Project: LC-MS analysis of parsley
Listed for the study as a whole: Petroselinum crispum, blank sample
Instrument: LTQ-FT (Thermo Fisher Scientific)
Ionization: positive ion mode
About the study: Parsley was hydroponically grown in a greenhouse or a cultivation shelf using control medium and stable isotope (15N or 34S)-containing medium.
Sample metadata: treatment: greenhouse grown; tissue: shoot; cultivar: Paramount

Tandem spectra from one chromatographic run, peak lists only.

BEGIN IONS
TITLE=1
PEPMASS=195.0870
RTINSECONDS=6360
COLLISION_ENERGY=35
133.0832 4
138.0536 100
138.9871 4
150.9260 2
154.0238 5
166.9718 3
176.9635 59
END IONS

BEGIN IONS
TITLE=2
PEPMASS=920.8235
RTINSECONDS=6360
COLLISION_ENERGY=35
790.2789 100
END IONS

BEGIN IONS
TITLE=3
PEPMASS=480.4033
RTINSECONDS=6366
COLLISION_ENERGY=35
339.0614 38
375.6937 41
389.9074 100
416.8996 21
420.8462 66
435.7504 28
448.3743 12
461.9036 10
465.1642 26
470.7345 39
471.4895 28
END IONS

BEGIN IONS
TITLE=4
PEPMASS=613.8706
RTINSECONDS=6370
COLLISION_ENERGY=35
585.6218 54
598.7380 100
END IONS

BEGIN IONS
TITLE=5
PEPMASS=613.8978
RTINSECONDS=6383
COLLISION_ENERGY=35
539.9933 67
590.6554 100
END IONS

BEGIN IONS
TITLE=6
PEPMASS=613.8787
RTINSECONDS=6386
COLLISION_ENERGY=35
515.7774 52
523.7680 39
525.2162 57
539.7303 63
541.4153 55
570.5729 25
572.2897 47
594.4514 100
END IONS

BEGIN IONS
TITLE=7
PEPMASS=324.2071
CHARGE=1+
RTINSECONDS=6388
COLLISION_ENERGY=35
212.0934 4
268.1124 100
305.9652 2
314.8520 4
END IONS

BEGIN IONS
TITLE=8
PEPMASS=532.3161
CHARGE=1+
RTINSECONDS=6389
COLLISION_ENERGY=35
163.0808 91
282.7485 47
369.9089 46
442.8290 55
457.9483 39
476.5225 77
478.2977 39
488.7089 90
490.6998 77
493.6896 54
500.9471 54
503.2418 39
513.8546 86
514.8723 53
517.9208 69
520.3985 58
523.8068 100
END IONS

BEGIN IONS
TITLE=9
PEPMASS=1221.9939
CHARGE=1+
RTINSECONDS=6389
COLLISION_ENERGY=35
653.7238 24
765.9437 44
866.9357 11
890.0497 69
891.1511 30
978.1993 100
989.9740 48
991.1184 39
1069.8765 69
END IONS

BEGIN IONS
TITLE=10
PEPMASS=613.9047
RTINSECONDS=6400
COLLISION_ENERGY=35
397.1850 100
543.0255 76
555.8421 64
586.5704 100
END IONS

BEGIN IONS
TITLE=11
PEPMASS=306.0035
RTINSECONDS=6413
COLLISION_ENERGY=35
200.0142 6
246.2938 2
259.9786 100
264.8663 3
270.0934 6
287.8652 8
290.9128 3
END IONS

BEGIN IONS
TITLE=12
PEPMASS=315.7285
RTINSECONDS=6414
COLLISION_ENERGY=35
158.0188 57
159.1604 24
233.0420 14
255.2586 21
255.9744 18
269.0067 65
271.0742 21
271.8282 14
272.9720 20
274.0086 58
275.1204 36
279.2410 18
286.9170 54
294.0308 34
296.6734 100
298.0100 29
306.1670 52
END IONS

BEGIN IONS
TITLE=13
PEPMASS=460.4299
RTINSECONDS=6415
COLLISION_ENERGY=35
273.9393 65
391.4756 55
416.1045 45
418.0206 100
419.8337 90
434.4484 80
436.4814 85
455.7614 60
END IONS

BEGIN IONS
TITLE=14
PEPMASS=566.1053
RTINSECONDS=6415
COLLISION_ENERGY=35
391.8551 24
422.8217 38
436.8858 34
458.4121 50
459.7160 21
479.0471 26
519.4963 32
520.6329 72
523.2009 94
524.6706 28
534.1926 39
544.8615 100
549.0879 32
553.6271 93
END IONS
